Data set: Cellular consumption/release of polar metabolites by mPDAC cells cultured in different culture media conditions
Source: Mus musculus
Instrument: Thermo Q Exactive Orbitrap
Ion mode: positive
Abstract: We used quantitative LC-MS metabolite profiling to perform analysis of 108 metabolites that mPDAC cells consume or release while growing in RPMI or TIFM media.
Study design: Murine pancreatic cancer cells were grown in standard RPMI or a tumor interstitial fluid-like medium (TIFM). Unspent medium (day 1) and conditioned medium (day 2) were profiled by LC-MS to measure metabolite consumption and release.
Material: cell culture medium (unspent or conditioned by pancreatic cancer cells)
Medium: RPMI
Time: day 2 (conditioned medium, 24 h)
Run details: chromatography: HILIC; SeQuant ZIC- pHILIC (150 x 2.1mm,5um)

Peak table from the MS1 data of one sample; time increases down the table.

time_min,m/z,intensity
8.68,951.269,6.7e4
8.68,123.041,6.7e4
8.68,215.035,6.2e4
8.68,255.147,6.2e4
8.68,238.200,5.9e4
8.68,292.104,5.8e4
8.68,326.197,4.9e4
8.70,188.036,3.2e5
8.70,372.292,2.3e5
8.70,139.018,1.3e5
8.70,244.130,1.2e5
8.70,212.106,1.2e5
8.70,172.070,1.1e5
8.70,120.066,9.0e4
8.70,951.046,7.2e4
8.70,424.364,5.3e4
8.70,268.105,5.0e4
8.70,168.097,4.8e4
8.70,173.129,4.5e4
8.70,107.081,4.3e4
8.70,214.181,4.3e4
8.72,149.027,3.9e5
8.72,243.110,2.1e5
8.72,252.140,2.0e5
8.72,400.888,1.9e5
8.72,256.082,1.3e5
8.72,238.072,1.2e5
8.72,261.139,1.2e5
8.72,76.031,8.7e4
8.72,157.170,7.4e4
8.72,395.167,6.5e4
8.72,468.391,5.5e4
8.72,212.150,5.5e4
8.72,210.088,5.2e4
8.72,252.109,4.3e4
8.72,240.171,4.3e4
8.74,149.111,5.1e4
8.74,237.129,4.7e4
8.76,130.062,5.1e4
8.76,522.874,4.8e4
8.76,105.068,4.6e4
8.76,951.157,4.6e4
8.78,388.343,5.8e4
8.78,79.990,4.4e4
8.80,217.111,1.2e5
8.80,234.118,1.1e5
8.80,401.888,5.2e4
8.82,128.954,4.2e5
8.82,146.082,3.2e5
8.82,149.129,1.5e5
8.82,162.097,1.4e5
8.82,229.130,8.7e4
8.82,299.204,7.1e4
8.82,319.172,5.9e4
8.82,211.089,4.6e4
8.84,168.077,5.6e5
8.84,156.077,4.8e5
8.84,180.087,2.1e5
8.84,150.634,1.3e5
8.84,174.097,1.0e5
8.84,189.088,8.8e4
8.84,279.120,5.8e4
8.84,154.117,5.7e4
8.84,192.144,5.6e4
8.84,262.125,5.0e4
8.84,171.106,4.6e4
8.86,289.153,4.3e5
8.86,300.260,1.5e5
8.86,164.092,1.2e5
8.86,211.130,1.0e5
8.86,212.105,1.0e5
8.86,247.130,9.9e4
8.86,950.935,7.3e4
8.86,122.027,6.9e4
8.86,198.190,5.9e4
8.86,241.130,5.7e4
8.86,266.127,4.5e4
8.88,231.146,5.2e5
8.88,136.043,2.2e5
8.88,197.151,8.8e4
8.88,280.155,8.3e4
8.88,203.103,7.6e4
8.88,104.076,6.0e4
8.88,114.092,4.7e4
8.88,292.153,4.5e4
8.90,283.141,2.0e5
8.90,357.136,1.5e5
8.90,212.114,1.2e5
8.90,263.136,1.1e5
8.90,147.077,8.3e4
8.92,204.087,7.9e4
8.95,253.079,1.1e5
8.95,301.151,1.1e5
8.95,138.907,5.6e4
8.95,319.163,5.4e4
8.97,80.948,1.0e5
8.97,291.120,6.9e4
8.97,183.116,6.3e4
8.97,292.036,5.0e4
8.99,309.130,6.0e5
8.99,320.167,5.7e5
8.99,280.166,1.8e5
8.99,205.069,1.2e5
8.99,212.085,1.1e5
8.99,262.145,9.4e4
8.99,90.055,9.4e4
8.99,376.898,9.0e4
8.99,226.108,8.5e4
8.99,337.135,6.8e4
8.99,378.895,5.6e4
8.99,727.934,4.9e4
8.99,380.870,4.5e4
8.99,686.199,4.5e4
9.01,722.979,9.2e4
9.01,724.976,8.3e4
9.01,720.981,7.8e4
9.01,265.159,4.9e4
9.01,173.104,4.7e4
9.01,726.973,4.5e4
9.01,718.986,4.3e4
9.03,716.026,2.5e5
9.03,720.020,2.2e5
9.03,687.203,2.1e5
9.03,714.029,1.2e5
9.03,246.098,1.1e5
9.05,264.109,6.0e5
9.05,722.017,1.3e5
9.05,318.940,5.2e4
9.05,583.174,4.6e4
9.07,313.984,8.3e4
9.07,212.082,4.9e4
9.09,179.041,4.8e4
9.09,342.045,4.6e4
9.11,353.233,1.1e5
9.11,444.057,5.8e4
9.13,707.076,1.7e5
9.13,338.051,1.2e5
9.13,721.055,1.2e5
9.13,873.075,1.0e5
9.13,340.048,9.6e4
9.13,446.054,7.4e4
9.13,554.057,7.3e4
9.13,553.060,7.0e4
9.13,226.069,6.6e4
9.13,499.057,6.0e4
9.13,871.078,5.9e4
9.15,717.062,6.9e5
9.15,719.059,3.1e5
9.15,336.054,7.5e4
9.15,552.061,6.9e4
9.15,79.229,6.4e4
9.15,177.044,5.5e4
9.15,605.063,5.4e4
9.15,607.061,5.3e4
9.15,79.007,5.0e4
9.15,79.451,4.4e4
9.17,874.074,1.2e5
9.17,872.077,9.9e4
9.17,212.081,6.3e4
9.17,198.011,6.0e4
9.17,182.033,4.9e4
9.20,247.141,5.8e5
9.20,718.023,2.6e5
9.20,252.145,1.1e5
9.20,179.104,9.6e4
9.20,724.014,7.4e4
9.22,422.104,9.2e4
9.24,219.098,6.6e5
9.24,227.125,4.0e5
9.24,212.113,3.4e5
9.24,271.142,1.7e5
9.24,285.169,1.6e5
9.24,265.112,7.2e4
9.26,136.079,3.6e5
9.26,300.120,2.3e5
9.26,236.105,1.8e5
9.26,204.056,1.3e5
9.26,215.095,1.1e5
9.26,245.083,1.1e5
9.26,139.087,1.1e5
9.26,198.113,9.4e4
9.26,158.097,9.0e4
9.26,348.171,8.6e4
9.26,330.171,7.7e4
9.26,190.050,7.3e4
9.26,304.101,6.2e4
9.28,264.054,4.9e5
9.28,254.116,2.7e5
9.28,261.122,2.4e5
9.28,244.119,1.6e5
9.28,175.091,1.5e5
9.28,238.119,1.2e5
9.28,261.139,7.3e4
9.28,208.128,7.1e4
9.30,147.115,6.7e5
9.30,278.124,6.1e5
9.30,131.091,6.0e5
9.30,307.114,1.7e5
9.30,358.198,1.7e5
9.30,310.171,1.6e5
9.30,234.097,1.0e5
9.30,172.097,9.1e4
9.32,212.085,2.7e5
9.32,106.069,2.4e5
9.32,252.109,2.3e5
9.32,123.076,1.9e5
9.32,238.181,1.9e5
9.32,136.043,1.8e5
9.32,304.047,1.8e5
9.32,149.115,1.8e5
9.32,212.128,1.4e5
9.32,406.986,1.3e5
9.32,295.114,1.3e5
9.34,184.079,4.4e5
9.34,355.369,3.1e5
9.34,201.137,2.9e5
9.34,638.131,2.7e5
9.34,488.179,2.1e5
9.34,163.108,1.5e5
9.34,331.154,1.3e5
9.34,753.779,1.1e5
9.34,98.825,1.0e5
9.34,245.198,9.9e4
9.34,102.889,8.3e4
9.36,156.067,5.5e5
9.36,105.074,4.8e5
9.36,156.048,3.1e5
9.36,156.102,3.1e5
9.36,156.128,2.3e5
9.36,138.067,2.0e5
9.36,234.055,1.9e5
9.36,77.070,1.7e5
9.36,200.041,1.6e5
9.36,176.092,1.3e5
9.36,85.058,1.2e5
9.36,146.713,1.0e5
9.36,126.607,9.5e4
9.38,95.061,3.1e5
9.38,214.100,3.1e5
9.38,121.063,2.9e5
9.38,127.087,2.4e5
9.38,415.212,2.3e5
9.38,120.079,1.9e5
9.38,259.141,1.8e5
9.38,306.182,8.8e4
9.38,79.115,7.7e4
9.40,164.102,3.6e5
9.40,80.948,2.0e5
9.40,315.159,2.0e5
9.40,145.097,2.0e5
9.40,159.593,2.0e5
9.40,224.291,1.6e5
9.40,195.089,1.3e5
9.42,111.075,2.8e5
9.42,134.081,2.2e5
9.42,268.104,1.9e5
9.42,74.225,1.6e5
9.42,341.052,1.3e5
9.42,181.090,1.3e5
9.44,156.089,5.7e5
9.44,282.065,4.7e5
9.44,156.063,4.1e5
9.44,638.145,3.8e5
9.44,181.100,2.9e5
9.44,112.087,1.7e5
9.44,100.112,1.4e5
9.44,98.827,1.3e5
9.44,93.045,1.2e5
9.44,90.458,9.3e4
9.46,344.115,3.7e5
9.46,323.154,3.0e5
9.46,310.208,2.9e5
9.46,152.945,1.3e5
9.46,85.209,1.1e5
9.46,74.223,1.1e5
9.46,74.241,9.5e4
9.48,320.167,5.5e5
9.48,159.531,5.0e5
9.48,454.187,4.4e5
9.48,166.108,3.4e5
9.48,292.134,3.0e5
9.48,586.857,2.4e5
9.48,369.115,2.2e5
9.48,136.105,1.8e5
9.48,146.981,1.6e5
9.50,362.084,3.8e5
9.50,280.093,3.4e5
9.50,132.106,3.1e5
9.50,300.169,2.7e5
9.50,159.474,2.5e5
9.50,111.056,2.1e5
9.50,668.718,2.1e5
9.50,86.066,2.0e5
9.50,437.022,1.9e5
9.50,92.483,1.8e5
9.50,446.160,1.8e5
9.50,155.107,1.5e5
9.50,329.139,1.4e5
9.50,84.881,1.2e5
9.52,523.466,2.9e5
9.52,392.168,1.6e5
9.52,264.119,1.5e5
9.52,173.115,1.4e5
9.52,82.647,1.3e5
9.54,114.055,6.0e5
9.54,159.533,5.0e5
9.54,662.508,2.9e5
9.54,160.097,2.3e5
9.54,138.050,1.9e5
9.54,384.586,1.8e5
9.54,573.054,1.8e5
9.54,267.135,1.7e5
9.54,86.420,1.3e5
9.54,94.340,1.1e5
9.54,75.486,1.0e5
9.56,331.112,3.4e5
9.56,168.139,3.0e5
9.56,159.591,2.6e5
9.56,263.124,2.2e5
9.56,149.337,1.9e5
9.56,192.271,1.9e5
9.56,494.080,1.7e5
9.56,85.205,1.5e5
9.56,77.281,1.5e5
9.56,115.618,1.5e5
9.58,173.092,5.8e5
9.58,148.134,2.3e5
9.58,370.198,2.1e5
9.58,163.108,1.9e5
9.58,688.068,1.7e5
9.58,225.088,1.7e5
9.58,271.411,1.6e5
9.58,829.386,1.5e5
9.58,638.341,1.5e5
9.58,98.002,1.4e5
9.58,81.207,1.3e5
9.60,397.123,4.0e5
9.60,320.115,4.0e5
9.60,229.130,3.2e5
9.60,553.900,3.0e5
9.60,188.479,1.9e5
9.60,87.603,1.4e5
9.60,164.092,1.4e5
9.62,385.151,4.4e5
9.62,242.144,4.0e5
9.62,500.179,3.7e5
9.62,92.062,3.5e5
9.62,270.166,2.8e5
9.62,128.071,2.4e5
9.62,178.123,2.1e5
9.62,76.076,1.5e5
9.62,200.165,1.2e5
9.64,306.031,6.0e5
9.64,260.173,5.0e5
9.64,301.075,4.3e5
9.64,244.087,3.6e5
9.64,281.031,3.0e5
9.64,132.044,3.0e5
9.64,495.077,3.0e5
9.64,407.077,2.7e5
9.64,212.106,2.4e5
9.64,210.043,2.1e5
9.64,132.036,1.8e5
9.64,173.137,1.5e5
9.66,148.043,5.9e5
9.66,185.132,3.2e5
9.66,292.153,2.5e5
9.66,306.062,1.9e5
9.66,209.073,1.8e5
9.66,90.058,1.7e5
9.66,469.080,1.6e5
9.66,112.087,1.2e5
9.68,225.157,5.8e5
9.68,392.106,4.9e5
9.68,383.117,4.8e5
9.68,385.004,3.8e5
9.68,212.114,3.3e5
9.68,146.981,2.6e5
9.68,215.095,2.2e5
9.68,185.092,2.2e5
9.68,364.986,1.3e5
9.70,392.167,2.4e5
9.75,191.041,3.8e5
9.75,133.821,1.8e5
9.77,151.048,6.1e5
9.77,99.056,4.3e5
9.77,191.111,3.4e5
9.77,128.709,2.6e5
9.79,185.033,6.6e5
9.79,753.784,4.0e5
9.79,152.032,3.8e5
9.79,216.328,3.7e5
9.79,245.196,3.1e5
9.79,85.212,2.8e5
9.79,98.824,2.4e5
9.79,104.427,2.1e5
9.81,523.463,5.7e5
9.81,105.085,5.1e5
9.81,92.482,4.3e5
9.81,224.287,4.1e5
